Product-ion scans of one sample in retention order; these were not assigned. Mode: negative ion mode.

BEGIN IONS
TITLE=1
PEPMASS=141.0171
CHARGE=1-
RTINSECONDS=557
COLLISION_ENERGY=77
59.014 100
END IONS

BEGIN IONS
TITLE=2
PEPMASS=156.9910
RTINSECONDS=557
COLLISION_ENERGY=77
59.014 100
106.020 6
112.922 8
123.026 5
END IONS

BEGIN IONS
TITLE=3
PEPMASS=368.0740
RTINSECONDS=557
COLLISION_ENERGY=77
74.725 8
76.032 27
122.065 100
125.712 8
141.617 8
204.068 12
337.471 9
END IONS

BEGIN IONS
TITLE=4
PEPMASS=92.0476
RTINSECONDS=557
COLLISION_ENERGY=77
42.605 3
54.088 3
65.501 3
92.048 100
END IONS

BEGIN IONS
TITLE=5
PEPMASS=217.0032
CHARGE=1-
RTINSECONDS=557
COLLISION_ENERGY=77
59.014 100
174.992 22
217.003 7
END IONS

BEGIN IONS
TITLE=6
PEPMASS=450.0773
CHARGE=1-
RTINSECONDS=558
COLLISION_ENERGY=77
59.014 16
76.032 16
122.064 100
204.067 35
END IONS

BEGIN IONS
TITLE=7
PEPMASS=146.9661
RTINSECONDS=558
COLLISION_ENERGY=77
61.988 100
END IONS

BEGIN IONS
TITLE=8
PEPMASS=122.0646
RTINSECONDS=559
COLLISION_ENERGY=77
76.032 100
122.065 21
END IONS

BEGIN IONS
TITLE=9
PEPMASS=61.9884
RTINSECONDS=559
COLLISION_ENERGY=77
45.994 8
61.988 100
END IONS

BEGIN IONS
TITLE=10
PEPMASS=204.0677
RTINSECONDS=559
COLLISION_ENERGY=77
76.032 72
122.065 100
END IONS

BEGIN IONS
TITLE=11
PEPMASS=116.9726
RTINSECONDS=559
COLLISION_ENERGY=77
59.014 100
73.030 44
99.926 49
END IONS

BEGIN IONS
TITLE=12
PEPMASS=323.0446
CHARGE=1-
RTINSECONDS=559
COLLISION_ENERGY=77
59.022 7
59.031 7
76.970 17
80.009 6
154.948 12
178.985 9
280.998 100
299.008 83
308.193 7
END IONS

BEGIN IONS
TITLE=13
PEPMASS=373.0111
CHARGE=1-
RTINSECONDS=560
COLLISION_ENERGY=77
59.014 100
118.909 5
127.001 70
141.017 72
END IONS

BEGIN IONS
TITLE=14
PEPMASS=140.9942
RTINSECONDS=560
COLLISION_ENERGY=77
59.014 100
END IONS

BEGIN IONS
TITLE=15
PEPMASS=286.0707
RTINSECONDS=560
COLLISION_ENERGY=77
53.545 24
55.817 21
67.357 23
72.623 24
76.032 23
86.412 21
122.065 100
END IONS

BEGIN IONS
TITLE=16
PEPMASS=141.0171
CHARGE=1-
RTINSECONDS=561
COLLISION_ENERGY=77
59.014 100
END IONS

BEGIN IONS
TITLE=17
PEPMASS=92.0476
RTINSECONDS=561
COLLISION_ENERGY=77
65.015 8
69.091 6
92.048 100
END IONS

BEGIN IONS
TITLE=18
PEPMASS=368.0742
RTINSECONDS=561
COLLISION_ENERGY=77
76.032 17
109.887 14
122.064 100
158.206 13
204.069 20
234.902 14
END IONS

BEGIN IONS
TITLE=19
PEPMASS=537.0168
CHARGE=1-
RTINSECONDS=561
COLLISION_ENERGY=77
59.014 73
127.002 69
141.017 100
209.005 11
506.068 12
END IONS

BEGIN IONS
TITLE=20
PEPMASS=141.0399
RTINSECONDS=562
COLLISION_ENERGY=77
59.014 100
END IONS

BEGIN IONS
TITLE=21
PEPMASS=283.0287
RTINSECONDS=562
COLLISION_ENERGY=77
59.014 100
103.856 14
201.026 45
END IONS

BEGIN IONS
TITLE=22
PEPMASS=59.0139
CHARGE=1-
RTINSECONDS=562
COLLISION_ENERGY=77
47.690 33
59.014 100
END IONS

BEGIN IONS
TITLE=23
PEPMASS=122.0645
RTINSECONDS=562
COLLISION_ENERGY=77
76.032 100
122.065 21
END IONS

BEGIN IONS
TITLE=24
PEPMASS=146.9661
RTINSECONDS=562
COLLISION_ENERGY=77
45.994 5
61.988 100
END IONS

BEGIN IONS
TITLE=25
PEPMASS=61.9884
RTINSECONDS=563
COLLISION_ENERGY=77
45.994 8
61.989 100
END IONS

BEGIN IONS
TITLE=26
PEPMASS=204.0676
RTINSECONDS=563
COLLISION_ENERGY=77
76.032 70
122.065 100
END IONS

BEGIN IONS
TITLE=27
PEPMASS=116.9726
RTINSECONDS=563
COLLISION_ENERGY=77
59.014 51
99.926 100
END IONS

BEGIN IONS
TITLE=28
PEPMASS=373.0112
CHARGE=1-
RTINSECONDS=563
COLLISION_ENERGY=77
59.014 100
92.004 10
127.002 92
141.017 63
168.951 10
339.243 11
END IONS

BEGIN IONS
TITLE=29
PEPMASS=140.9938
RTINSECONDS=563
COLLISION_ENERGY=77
59.014 100
END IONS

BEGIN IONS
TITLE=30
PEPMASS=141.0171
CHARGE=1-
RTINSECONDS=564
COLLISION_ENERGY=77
59.014 100
END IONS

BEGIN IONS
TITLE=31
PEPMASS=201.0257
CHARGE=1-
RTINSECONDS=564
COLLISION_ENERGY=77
59.014 100
119.018 5
157.037 5
END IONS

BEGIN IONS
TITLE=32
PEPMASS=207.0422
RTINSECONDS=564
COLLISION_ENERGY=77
61.988 100
76.032 6
122.065 9
END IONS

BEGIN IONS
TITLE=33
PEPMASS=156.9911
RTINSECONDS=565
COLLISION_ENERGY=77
49.283 4
59.014 100
END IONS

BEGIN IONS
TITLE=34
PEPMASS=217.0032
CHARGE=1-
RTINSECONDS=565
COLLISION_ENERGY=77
59.014 100
174.993 33
217.004 6
END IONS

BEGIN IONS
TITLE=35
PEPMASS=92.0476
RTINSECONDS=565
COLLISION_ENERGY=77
65.015 6
68.619 5
88.637 5
90.407 6
92.048 100
END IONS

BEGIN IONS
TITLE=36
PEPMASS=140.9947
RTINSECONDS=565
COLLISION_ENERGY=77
59.014 100
END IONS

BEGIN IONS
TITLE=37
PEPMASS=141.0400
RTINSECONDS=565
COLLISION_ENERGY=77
59.014 100
END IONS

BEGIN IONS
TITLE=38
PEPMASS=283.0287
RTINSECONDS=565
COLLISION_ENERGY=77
59.014 100
103.993 16
201.026 69
END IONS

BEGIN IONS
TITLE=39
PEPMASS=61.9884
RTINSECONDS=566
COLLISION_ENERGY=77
45.994 8
61.989 100
END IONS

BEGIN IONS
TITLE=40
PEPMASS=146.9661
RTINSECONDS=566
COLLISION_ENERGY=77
45.994 4
61.988 100
END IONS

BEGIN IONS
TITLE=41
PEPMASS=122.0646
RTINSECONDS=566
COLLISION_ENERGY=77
61.989 6
76.032 100
122.065 25
END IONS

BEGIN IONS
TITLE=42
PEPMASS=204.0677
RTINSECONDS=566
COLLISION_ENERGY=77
62.895 6
63.113 5
76.032 73
84.553 5
122.065 100
END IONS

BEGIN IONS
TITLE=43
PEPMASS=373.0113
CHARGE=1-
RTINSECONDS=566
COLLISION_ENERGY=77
59.014 100
62.241 17
86.500 18
127.002 88
141.017 55
174.437 20
END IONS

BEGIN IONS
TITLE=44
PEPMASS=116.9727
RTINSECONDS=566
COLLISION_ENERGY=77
59.014 49
79.045 46
99.926 100
END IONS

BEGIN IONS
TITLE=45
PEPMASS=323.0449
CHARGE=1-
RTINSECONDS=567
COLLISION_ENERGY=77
154.948 12
203.027 12
280.997 100
299.009 61
END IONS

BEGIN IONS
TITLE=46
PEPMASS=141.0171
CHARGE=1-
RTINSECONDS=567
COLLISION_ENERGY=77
59.014 100
END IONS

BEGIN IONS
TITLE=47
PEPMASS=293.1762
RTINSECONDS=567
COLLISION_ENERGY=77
105.900 10
220.146 61
221.155 100
236.107 55
END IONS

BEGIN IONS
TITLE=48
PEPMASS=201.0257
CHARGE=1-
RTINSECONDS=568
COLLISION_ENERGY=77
59.014 100
157.037 4
201.025 10
END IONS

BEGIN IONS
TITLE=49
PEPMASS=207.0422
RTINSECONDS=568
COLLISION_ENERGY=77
61.988 100
76.032 8
122.065 11
END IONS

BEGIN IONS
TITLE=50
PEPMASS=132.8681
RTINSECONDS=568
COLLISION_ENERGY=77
44.403 7
55.363 8
122.496 6
132.868 100
END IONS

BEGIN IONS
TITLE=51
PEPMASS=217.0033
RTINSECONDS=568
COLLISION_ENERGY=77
59.014 100
174.993 27
217.003 7
END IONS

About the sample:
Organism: Escherichia coli
Acquired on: Thermo Orbitrap Exploris 240
Preparation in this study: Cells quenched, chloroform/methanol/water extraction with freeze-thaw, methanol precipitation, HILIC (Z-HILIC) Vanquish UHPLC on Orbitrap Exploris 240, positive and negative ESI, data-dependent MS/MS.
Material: bacterial cell pellet
Time: 4 h
Dose: 4x MIC
Strain: clinical isolate
Project: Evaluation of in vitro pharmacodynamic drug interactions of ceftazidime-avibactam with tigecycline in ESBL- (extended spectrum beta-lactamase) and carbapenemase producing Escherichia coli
